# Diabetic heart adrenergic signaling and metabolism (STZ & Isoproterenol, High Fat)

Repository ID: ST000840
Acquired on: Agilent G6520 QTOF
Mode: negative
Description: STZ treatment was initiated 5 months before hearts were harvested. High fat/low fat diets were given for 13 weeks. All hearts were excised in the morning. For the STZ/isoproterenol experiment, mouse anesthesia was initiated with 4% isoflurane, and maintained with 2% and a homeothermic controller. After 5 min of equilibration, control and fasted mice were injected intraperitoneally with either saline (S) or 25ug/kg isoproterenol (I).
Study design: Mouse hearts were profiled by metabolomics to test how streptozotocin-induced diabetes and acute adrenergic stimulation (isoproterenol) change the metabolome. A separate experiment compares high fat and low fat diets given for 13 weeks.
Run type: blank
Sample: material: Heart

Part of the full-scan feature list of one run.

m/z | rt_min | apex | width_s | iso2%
191.097 | 18.81 | 2.0e3 | 11 | -
154.939 | 18.86 | 4.5e3 | 19 | -
286.898 | 18.86 | 2.8e3 | 11 | -
136.928 | 18.86 | 1.8e3 | 24 | -
407.263 | 18.88 | 2.6e3 | 134 | -
204.902 | 18.88 | 1.8e3 | 19 | -
138.933 | 18.90 | 2.2e3 | 47 | -
208.924 | 18.90 | 1.9e3 | 13 | -
122.960 | 18.91 | 2.6e3 | 38 | -
194.899 | 18.91 | 1.5e3 | 28 | -
471.223 | 18.95 | 1.8e3 | 20 | -
154.946 | 19.00 | 3.1e3 | 17 | -
342.984 | 19.00 | 2.0e3 | 24 | -
201.014 | 19.00 | 1.9e3 | 57 | -
483.937 | 19.03 | 2.7e3 | 49 | -
195.092 | 19.06 | 5.3e3 | 11 | -
275.010 | 19.06 | 3.1e3 | 13 | -
399.946 | 19.08 | 2.1e3 | 38 | -
389.075 | 19.10 | 3.0e3 | 10 | -
439.909 | 19.11 | 2.6e3 | 51 | -
298.994 | 19.11 | 2.0e3 | 41 | -
184.943 | 19.11 | 1.9e3 | 38 | -
754.937 | 19.13 | 2.5e3 | 40 | -
247.081 | 19.15 | 5.1e3 | 28 | -
227.983 | 19.15 | 3.9e3 | 35 | -
183.992 | 19.15 | 1.6e3 | 37 | -
421.937 | 19.16 | 4.5e3 | 47 | -
140.954 | 19.16 | 4.2e3 | 43 | -
255.003 | 19.16 | 3.9e3 | 40 | -
223.122 | 19.16 | 2.4e3 | 11 | -
487.910 | 19.16 | 1.5e3 | 14 | -
413.147 | 19.18 | 2.9e3 | 10 | -
157.090 | 19.18 | 2.2e3 | 31 | -
239.022 | 19.18 | 1.5e3 | 27 | -
733.956 | 19.20 | 4.8e3 | 40 | -
770.911 | 19.20 | 2.5e3 | 36 | -
273.990 | 19.21 | 4.6e3 | 8 | -
382.949 | 19.21 | 3.6e3 | 45 | -
1019.022 | 19.21 | 3.3e3 | 35 | -
423.935 | 19.21 | 3.2e3 | 43 | -
154.939 | 19.21 | 3.1e3 | 7 | -
142.970 | 19.21 | 1.5e3 | 36 | -
1055.978 | 19.23 | 6.3e3 | 27 | -
1071.951 | 19.23 | 2.3e3 | 30 | 23
1077.959 | 19.23 | 2.3e3 | 30 | -
285.987 | 19.23 | 1.9e3 | 41 | -
764.902 | 19.23 | 1.7e3 | 28 | -
755.937 | 19.23 | 1.4e3 | 47 | -
1093.930 | 19.25 | 2.0e3 | 30 | -
734.958 | 19.25 | 1.5e3 | 39 | -
273.059 | 19.26 | 3.0e3 | 25 | -
1041.002 | 19.26 | 2.4e3 | 37 | -
212.022 | 19.26 | 2.2e3 | 42 | -
210.010 | 19.26 | 1.8e3 | 43 | -
499.911 | 19.26 | 1.7e3 | 33 | -
159.104 | 19.28 | 3.6e3 | 27 | -
717.979 | 19.28 | 3.0e3 | 51 | -
1056.978 | 19.28 | 3.0e3 | 33 | -
203.092 | 19.28 | 2.0e3 | 26 | -
187.062 | 19.28 | 2.0e3 | 20 | -
384.961 | 19.31 | 2.2e3 | 8 | -
257.994 | 19.31 | 1.8e3 | 41 | -
583.236 | 19.31 | 1.6e3 | 8 | -
199.965 | 19.31 | 1.5e3 | 30 | -
226.977 | 19.33 | 4.1e3 | 39 | -
171.490 | 19.33 | 1.5e3 | 25 | -
675.021 | 19.34 | 5.1e3 | 45 | -
368.972 | 19.34 | 5.0e3 | 11 | 46
713.973 | 19.34 | 4.2e3 | 11 | 45
245.001 | 19.34 | 1.7e3 | 9 | -
729.948 | 19.34 | 1.7e3 | 13 | -
1036.997 | 19.34 | 1.6e3 | 12 | 45
701.986 | 19.36 | 1.8e3 | 13 | -
374.964 | 19.38 | 2.2e3 | 15 | -
321.983 | 19.38 | 1.9e3 | 44 | -
735.949 | 19.38 | 1.9e3 | 12 | -
697.989 | 19.39 | 4.5e3 | 15 | 59
239.988 | 19.39 | 3.3e3 | 17 | -
235.980 | 19.39 | 2.0e3 | 11 | -
719.969 | 19.39 | 1.7e3 | 20 | 65
313.955 | 19.41 | 3.4e3 | 12 | -
138.983 | 19.41 | 1.7e3 | 7 | -
676.023 | 19.41 | 1.6e3 | 44 | -
198.946 | 19.43 | 5.5e3 | 13 | -
317.968 | 19.43 | 3.1e3 | 10 | -
439.905 | 19.43 | 1.9e3 | 16 | -
499.910 | 19.43 | 1.7e3 | 18 | -
74.019 | 19.43 | 1.6e3 | 10 | -
71.009 | 19.43 | 1.6e3 | 10 | -
392.930 | 19.44 | 2.4e3 | 14 | -
396.940 | 19.44 | 1.6e3 | 12 | -
279.111 | 19.48 | 2.0e3 | 13 | -
327.971 | 19.51 | 2.9e3 | 11 | -
367.065 | 19.51 | 1.7e3 | 11 | -
129.012 | 19.53 | 1.6e3 | 11 | -
333.009 | 19.54 | 1.8e3 | 33 | -
103.033 | 19.54 | 1.5e3 | 10 | -
85.024 | 19.54 | 1.5e3 | 10 | -
355.974 | 19.56 | 2.1e3 | 7 | -
390.985 | 19.56 | 2.0e3 | 17 | -
681.025 | 19.56 | 1.6e3 | 45 | -
249.996 | 19.56 | 1.6e3 | 8 | -
175.023 | 19.58 | 6.1e3 | 9 | -
406.956 | 19.58 | 2.6e3 | 10 | -
331.010 | 19.58 | 2.1e3 | 7 | -
356.969 | 19.59 | 5.7e3 | 9 | -
87.003 | 19.59 | 2.7e3 | 16 | -
157.006 | 19.59 | 1.5e3 | 15 | -
113.018 | 19.61 | 3.1e3 | 12 | -
278.986 | 19.63 | 1.6e3 | 16 | -
610.033 | 19.68 | 1.5e3 | 10 | -
368.984 | 19.68 | 1.5e3 | 9 | -
311.995 | 19.69 | 2.6e3 | 11 | -
331.018 | 19.69 | 2.2e3 | 12 | -
260.995 | 19.69 | 1.8e3 | 11 | -
175.028 | 19.71 | 4.4e3 | 6 | -
165.031 | 19.71 | 2.7e3 | 10 | -
390.971 | 19.73 | 5.9e3 | 8 | -
232.913 | 19.73 | 4.3e3 | 13 | -
259.010 | 19.73 | 4.1e3 | 11 | -
229.001 | 19.73 | 2.0e3 | 7 | -
360.955 | 19.74 | 2.4e3 | 10 | 17
352.011 | 19.74 | 2.0e3 | 6 | -
140.956 | 19.74 | 1.9e3 | 29 | -
172.997 | 19.81 | 2.2e3 | 8 | -
157.090 | 19.81 | 1.5e3 | 21 | -
426.980 | 19.83 | 6.3e3 | 14 | -
448.962 | 19.84 | 2.7e3 | 16 | -
479.912 | 19.84 | 2.5e3 | 18 | -
479.909 | 19.86 | 2.3e3 | 16 | -
96.954 | 19.88 | 4.0e3 | 11 | -
411.004 | 19.88 | 3.0e3 | 17 | 27
561.904 | 19.88 | 2.1e3 | 14 | -
501.893 | 19.88 | 1.7e3 | 17 | -
134.906 | 19.89 | 4.0e3 | 18 | -
174.929 | 19.89 | 3.6e3 | 12 | -
254.901 | 19.89 | 2.4e3 | 15 | -
330.878 | 19.89 | 2.3e3 | 15 | -
253.902 | 19.89 | 1.8e3 | 15 | -
432.986 | 19.89 | 1.6e3 | 18 | -
216.899 | 19.91 | 3.2e3 | 13 | -
485.918 | 19.91 | 2.6e3 | 16 | -
136.929 | 19.91 | 2.3e3 | 40 | -
359.024 | 19.91 | 2.3e3 | 7 | -
187.063 | 19.91 | 1.5e3 | 14 | -
370.062 | 19.92 | 1.8e3 | 12 | -
247.081 | 19.96 | 3.6e3 | 19 | -
159.105 | 19.96 | 2.6e3 | 18 | -
273.059 | 19.96 | 2.4e3 | 17 | -
658.042 | 19.99 | 2.9e3 | 38 | -
305.021 | 19.99 | 2.0e3 | 15 | -
194.900 | 19.99 | 1.7e3 | 24 | -
336.022 | 20.04 | 1.6e3 | 36 | -
342.984 | 20.06 | 1.6e3 | 11 | -
272.994 | 20.07 | 3.3e3 | 19 | -
335.020 | 20.11 | 6.2e3 | 30 | -
366.968 | 20.11 | 5.1e3 | 14 | -
258.909 | 20.11 | 3.1e3 | 55 | -
192.951 | 20.12 | 1.9e3 | 10 | -
287.940 | 20.14 | 6.4e3 | 11 | -
348.901 | 20.14 | 3.2e3 | 9 | -
197.948 | 20.14 | 2.3e3 | 12 | -
270.927 | 20.16 | 5.2e3 | 9 | -
88.982 | 20.16 | 1.5e3 | 10 | -
210.960 | 20.17 | 2.4e3 | 8 | -
246.980 | 20.17 | 1.8e3 | 15 | -
174.818 | 20.21 | 2.7e3 | 16 | -
154.940 | 20.22 | 4.9e3 | 58 | -
168.827 | 20.22 | 3.8e3 | 16 | -
170.824 | 20.24 | 6.4e3 | 17 | -
172.821 | 20.24 | 5.4e3 | 16 | -
356.976 | 20.24 | 3.0e3 | 79 | -
394.952 | 20.24 | 2.1e3 | 36 | -
286.898 | 20.24 | 2.0e3 | 17 | -
461.254 | 20.24 | 1.5e3 | 30 | -
208.923 | 20.26 | 2.0e3 | 15 | -
262.992 | 20.27 | 1.5e3 | 52 | -
122.017 | 20.29 | 2.5e3 | 6 | -
383.039 | 20.31 | 2.2e3 | 7 | -
368.017 | 20.31 | 1.9e3 | 6 | -
360.058 | 20.32 | 4.0e3 | 7 | -
247.081 | 20.32 | 2.2e3 | 5 | -
159.105 | 20.32 | 1.9e3 | 6 | -
706.062 | 20.32 | 1.5e3 | 9 | -
459.033 | 20.34 | 2.8e3 | 9 | -
432.994 | 20.34 | 1.9e3 | 25 | -
256.968 | 20.36 | 4.7e3 | 7 | -
444.012 | 20.36 | 2.1e3 | 7 | -
481.014 | 20.36 | 1.9e3 | 4 | -
464.947 | 20.36 | 1.5e3 | 26 | -
448.971 | 20.37 | 1.5e3 | 26 | -
1033.906 | 20.39 | 4.8e3 | 10 | 14
583.899 | 20.39 | 1.8e3 | 19 | -
426.989 | 20.41 | 3.0e3 | 20 | -
194.936 | 20.41 | 2.3e3 | 8 | -
156.925 | 20.42 | 1.8e3 | 20 | -
165.009 | 20.42 | 1.6e3 | 9 | -
356.845 | 20.42 | 1.5e3 | 17 | -
78.954 | 20.44 | 5.1e3 | 25 | -
176.927 | 20.44 | 4.6e3 | 15 | -
561.919 | 20.44 | 4.6e3 | 18 | -
411.012 | 20.44 | 3.4e3 | 21 | 27
121.022 | 20.44 | 2.3e3 | 9 | -
96.963 | 20.44 | 1.7e3 | 20 | -
807.958 | 20.44 | 1.6e3 | 18 | -
220.888 | 20.44 | 1.6e3 | 20 | -
352.844 | 20.44 | 1.4e3 | 19 | -
336.872 | 20.46 | 3.2e3 | 18 | -
314.884 | 20.46 | 2.9e3 | 15 | -
236.891 | 20.47 | 4.8e3 | 18 | -
118.944 | 20.47 | 3.8e3 | 23 | -
479.919 | 20.47 | 2.5e3 | 25 | -
254.900 | 20.47 | 2.3e3 | 14 | -
434.842 | 20.47 | 1.4e3 | 12 | -
389.035 | 20.52 | 2.4e3 | 6 | -
390.996 | 20.52 | 1.8e3 | 9 | -
178.955 | 20.52 | 1.5e3 | 15 | -
430.998 | 20.54 | 4.8e3 | 10 | -
333.024 | 20.54 | 4.4e3 | 10 | -
273.059 | 20.54 | 3.3e3 | 12 | -
490.962 | 20.54 | 2.0e3 | 10 | -
247.081 | 20.55 | 4.5e3 | 14 | -
615.081 | 20.55 | 2.6e3 | 12 | -
157.089 | 20.55 | 2.2e3 | 9 | -
203.092 | 20.55 | 2.1e3 | 13 | -
159.105 | 20.57 | 4.1e3 | 13 | -
187.062 | 20.57 | 1.7e3 | 12 | -
485.926 | 20.59 | 2.3e3 | 32 | -
252.911 | 20.62 | 1.6e3 | 30 | -
215.056 | 20.62 | 1.6e3 | 13 | -
312.878 | 20.65 | 2.6e3 | 19 | -
294.869 | 20.65 | 1.9e3 | 18 | -
234.902 | 20.67 | 4.7e3 | 31 | -
194.897 | 20.69 | 3.6e3 | 19 | -
246.980 | 20.69 | 2.6e3 | 8 | -
342.982 | 20.74 | 2.2e3 | 15 | -
505.196 | 20.77 | 1.9e3 | 5 | -
366.974 | 20.82 | 2.3e3 | 73 | -
359.063 | 20.82 | 1.5e3 | 16 | -
214.903 | 20.87 | 1.6e3 | 10 | -
233.911 | 20.90 | 2.3e3 | 11 | -
433.278 | 20.92 | 1.9e3 | 79 | -
246.979 | 20.95 | 2.4e3 | 11 | -
204.902 | 20.97 | 1.6e3 | 49 | -
176.815 | 21.05 | 1.6e3 | 28 | -
210.919 | 21.12 | 1.7e3 | 40 | -
174.818 | 21.14 | 5.3e3 | 34 | -
292.877 | 21.14 | 2.4e3 | 27 | -
286.898 | 21.19 | 4.7e3 | 45 | -
261.059 | 21.19 | 1.7e3 | 11 | -
275.079 | 21.20 | 1.6e3 | 14 | -
261.063 | 21.22 | 1.5e3 | 15 | -
362.035 | 21.25 | 3.6e3 | 8 | -
159.882 | 21.27 | 1.9e3 | 11 | -
273.870 | 21.28 | 5.2e3 | 10 | -
350.845 | 21.28 | 4.4e3 | 12 | 27
192.900 | 21.28 | 2.8e3 | 10 | -
135.886 | 21.28 | 2.5e3 | 8 | -
196.894 | 21.30 | 4.5e3 | 12 | -
369.005 | 21.30 | 3.2e3 | 10 | -
274.868 | 21.32 | 3.4e3 | 15 | -
507.204 | 21.38 | 3.8e3 | 34 | 13
292.877 | 21.40 | 2.3e3 | 19 | -
208.923 | 21.42 | 2.9e3 | 47 | -
233.912 | 21.42 | 2.9e3 | 44 | -
303.069 | 21.42 | 2.3e3 | 9 | -
285.057 | 21.42 | 1.7e3 | 11 | -
289.053 | 21.48 | 1.5e3 | 9 | -
636.072 | 21.57 | 1.6e3 | 21 | -
315.047 | 21.65 | 2.1e3 | 32 | -
114.049 | 21.65 | 1.7e3 | 26 | -
157.089 | 21.68 | 4.7e3 | 32 | -
233.064 | 21.68 | 1.9e3 | 30 | -
269.061 | 21.68 | 1.7e3 | 32 | -
314.051 | 21.70 | 6.0e3 | 34 | -
225.073 | 21.70 | 2.0e3 | 27 | -
336.032 | 21.70 | 1.9e3 | 34 | -
201.077 | 21.70 | 1.7e3 | 34 | -
643.084 | 21.73 | 2.9e3 | 24 | -
390.991 | 21.73 | 2.6e3 | 30 | -
189.077 | 21.73 | 2.2e3 | 28 | -
203.092 | 21.75 | 5.0e3 | 30 | -
621.103 | 21.75 | 3.2e3 | 23 | -
143.073 | 21.75 | 2.4e3 | 31 | -
330.024 | 21.75 | 2.4e3 | 34 | -
331.023 | 21.75 | 1.5e3 | 31 | -
627.112 | 21.77 | 4.5e3 | 25 | 10
294.076 | 21.77 | 1.6e3 | 28 | -
187.062 | 21.78 | 4.7e3 | 31 | -
357.011 | 21.78 | 3.2e3 | 29 | -
145.089 | 21.78 | 2.0e3 | 29 | -
606.134 | 21.80 | 2.6e3 | 22 | -
372.986 | 21.80 | 2.1e3 | 34 | -
229.071 | 21.80 | 1.5e3 | 32 | -
215.056 | 21.83 | 3.2e3 | 35 | -
176.886 | 22.00 | 1.5e3 | 19 | -
196.893 | 22.08 | 2.0e3 | 20 | -
214.902 | 22.08 | 1.6e3 | 15 | -
286.898 | 22.10 | 6.3e3 | 12 | 43
310.887 | 22.10 | 1.9e3 | 13 | -
210.919 | 22.10 | 1.8e3 | 14 | -
364.872 | 22.10 | 1.5e3 | 10 | -
208.923 | 22.11 | 3.9e3 | 14 | -
233.912 | 22.11 | 3.6e3 | 12 | -
234.910 | 22.11 | 2.9e3 | 13 | -
275.003 | 22.13 | 5.4e3 | 9 | -
292.877 | 22.13 | 3.3e3 | 14 | -
145.005 | 22.16 | 3.0e3 | 6 | -
117.012 | 22.20 | 3.4e3 | 7 | -
154.986 | 22.21 | 2.7e3 | 22 | -
766.807 | 22.26 | 3.0e3 | 20 | -
296.981 | 22.28 | 2.1e3 | 19 | -
410.064 | 22.28 | 1.6e3 | 22 | -
425.075 | 22.31 | 2.1e3 | 23 | -
87.003 | 22.33 | 5.0e3 | 18 | -
270.947 | 22.33 | 1.7e3 | 14 | -
116.018 | 22.35 | 2.1e3 | 20 | -
147.021 | 22.36 | 5.1e3 | 23 | -
405.011 | 22.36 | 2.8e3 | 13 | -
411.059 | 22.38 | 4.7e3 | 21 | -
193.014 | 22.38 | 4.6e3 | 22 | -
295.982 | 22.38 | 4.4e3 | 21 | -
67.014 | 22.38 | 1.8e3 | 20 | -
234.972 | 22.40 | 1.9e3 | 12 | -
212.989 | 22.41 | 5.3e3 | 18 | -
450.930 | 22.41 | 3.4e3 | 21 | -
374.955 | 22.41 | 3.2e3 | 20 | -
228.962 | 22.43 | 1.7e3 | 14 | -
248.965 | 22.43 | 1.5e3 | 18 | -
371.958 | 22.46 | 6.4e3 | 21 | -
184.976 | 22.51 | 3.3e3 | 8 | -
206.956 | 22.53 | 2.0e3 | 8 | -
807.961 | 22.66 | 1.6e3 | 67 | -
372.955 | 22.73 | 6.1e3 | 18 | 13
238.973 | 22.73 | 2.2e3 | 8 | -
238.977 | 22.74 | 1.5e3 | 9 | -
210.919 | 22.88 | 1.8e3 | 25 | -
188.929 | 22.88 | 1.6e3 | 106 | -
312.892 | 22.96 | 1.8e3 | 73 | -
272.870 | 23.01 | 2.0e3 | 97 | -
168.973 | 23.06 | 2.1e3 | 9 | -
156.939 | 23.06 | 1.5e3 | 248 | -
696.747 | 23.09 | 3.0e3 | 13 | -
138.932 | 23.09 | 1.8e3 | 353 | -
697.249 | 23.14 | 2.1e3 | 13 | -
198.944 | 23.24 | 2.3e3 | 423 | -
288.896 | 23.26 | 3.6e3 | 262 | -
364.873 | 23.26 | 2.0e3 | 84 | -
155.938 | 23.26 | 1.5e3 | 67 | -
194.911 | 23.27 | 2.1e3 | 11 | -
292.878 | 23.29 | 4.6e3 | 248 | -
196.894 | 23.32 | 1.9e3 | 74 | -
287.898 | 23.34 | 1.5e3 | 256 | -
174.944 | 23.39 | 1.5e3 | 8 | -
214.903 | 23.42 | 2.2e3 | 50 | -
210.919 | 23.49 | 2.1e3 | 146 | -
214.904 | 23.62 | 1.8e3 | 9 | -
341.984 | 23.77 | 1.6e3 | 105 | -
447.985 | 23.84 | 1.6e3 | 11 | -
320.048 | 23.97 | 3.7e3 | 9 | -
302.038 | 23.97 | 3.4e3 | 9 | -
338.974 | 23.97 | 2.7e3 | 10 | -
299.991 | 23.97 | 2.0e3 | 114 | -
366.974 | 23.99 | 1.6e3 | 11 | -
194.918 | 24.15 | 1.9e3 | 7 | -
194.915 | 24.32 | 1.7e3 | 16 | -
173.948 | 24.34 | 2.1e3 | 277 | -
196.894 | 24.35 | 1.8e3 | 54 | -
188.928 | 24.35 | 1.5e3 | 156 | -
198.943 | 24.55 | 1.8e3 | 18 | -
194.920 | 24.72 | 2.3e3 | 28 | -
116.955 | 24.82 | 2.0e3 | 246 | -
194.913 | 25.03 | 1.7e3 | 7 | -
441.998 | 25.11 | 2.6e3 | 13 | -
262.992 | 25.28 | 1.6e3 | 139 | -
257.911 | 25.40 | 1.9e3 | 198 | -
194.910 | 25.51 | 1.8e3 | 7 | -
210.921 | 25.51 | 1.8e3 | 6 | -
174.945 | 25.56 | 2.0e3 | 218 | -
364.873 | 25.61 | 2.0e3 | 157 | -
310.887 | 25.68 | 2.4e3 | 248 | -
136.928 | 25.74 | 4.1e3 | 279 | -
259.908 | 25.76 | 1.6e3 | 153 | -
807.961 | 25.78 | 1.5e3 | 48 | -
336.883 | 25.88 | 4.9e3 | 254 | -
312.893 | 25.93 | 2.0e3 | 199 | -
234.911 | 25.99 | 3.7e3 | 261 | -
210.919 | 26.03 | 2.2e3 | 38 | -
274.868 | 26.03 | 1.5e3 | 44 | -
194.918 | 26.04 | 2.3e3 | 13 | -
257.912 | 26.04 | 2.0e3 | 114 | -
335.886 | 26.06 | 1.6e3 | 101 | -
194.914 | 26.14 | 1.9e3 | 12 | -
396.848 | 26.19 | 2.5e3 | 193 | -
258.977 | 26.28 | 3.3e3 | 19 | -
272.870 | 26.29 | 2.3e3 | 134 | -
155.938 | 26.29 | 1.4e3 | 184 | -
262.993 | 26.36 | 1.9e3 | 90 | -
505.969 | 26.41 | 1.6e3 | 23 | -
196.893 | 26.42 | 1.8e3 | 141 | -
